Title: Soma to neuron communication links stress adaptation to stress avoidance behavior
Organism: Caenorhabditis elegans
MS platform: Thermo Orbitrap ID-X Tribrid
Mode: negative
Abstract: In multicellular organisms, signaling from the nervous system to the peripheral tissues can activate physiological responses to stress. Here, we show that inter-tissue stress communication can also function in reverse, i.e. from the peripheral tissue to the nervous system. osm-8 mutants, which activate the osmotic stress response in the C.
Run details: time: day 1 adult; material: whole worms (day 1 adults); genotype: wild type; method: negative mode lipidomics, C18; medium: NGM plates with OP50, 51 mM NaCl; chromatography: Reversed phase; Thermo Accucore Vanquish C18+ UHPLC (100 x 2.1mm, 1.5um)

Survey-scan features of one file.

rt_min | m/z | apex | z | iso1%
17.50 | 269.1393 | 1.3e5 | - | -
17.50 | 329.2332 | 7.2e4 | - | -
17.50 | 313.2019 | 6.4e4 | - | -
17.50 | 413.2543 | 5.3e4 | - | -
17.52 | 730.5736 | 3.5e5 | 1 | 46
17.52 | 844.6866 | 2.7e5 | 1 | 55
17.52 | 757.6223 | 2.2e5 | - | -
17.52 | 986.7111 | 1.3e5 | 1 | 74
17.52 | 271.1550 | 9.6e4 | - | -
17.52 | 682.5262 | 8.3e4 | - | -
17.52 | 318.1638 | 5.6e4 | - | -
17.52 | 316.1481 | 5.5e4 | - | -
17.55 | 365.2670 | 1.2e5 | - | -
17.55 | 730.5474 | 1.1e5 | - | -
17.55 | 325.2383 | 6.7e4 | - | -
17.57 | 796.5755 | 3.8e5 | - | -
17.57 | 778.6172 | 2.3e5 | - | -
17.57 | 758.6290 | 2.2e5 | - | -
17.57 | 783.5924 | 1.4e5 | - | -
17.57 | 343.1759 | 1.4e5 | - | -
17.57 | 1003.7276 | 1.1e5 | 1 | 63
17.57 | 289.1656 | 7.2e4 | - | -
17.57 | 425.3269 | 5.2e4 | - | -
17.60 | 826.5934 | 4.6e5 | 1 | 50
17.60 | 672.5700 | 4.5e5 | 1 | 44
17.60 | 927.7131 | 2.2e5 | - | -
17.60 | 708.6141 | 1.3e5 | - | -
17.60 | 787.6316 | 1.1e5 | - | -
17.60 | 341.2330 | 1.1e5 | - | -
17.60 | 908.5964 | 8.3e4 | - | -
17.60 | 337.2360 | 8.1e4 | - | -
17.60 | 807.5862 | 7.4e4 | - | -
17.60 | 787.3768 | 5.9e4 | - | -
17.60 | 463.3279 | 5.8e4 | - | -
17.60 | 447.2598 | 5.3e4 | - | -
17.62 | 888.6689 | 4.2e5 | 1 | 58
17.62 | 705.5672 | 3.2e5 | 1 | 46
17.62 | 841.6383 | 1.1e5 | - | -
17.62 | 327.2540 | 1.1e5 | - | -
17.65 | 754.5650 | 2.6e5 | - | -
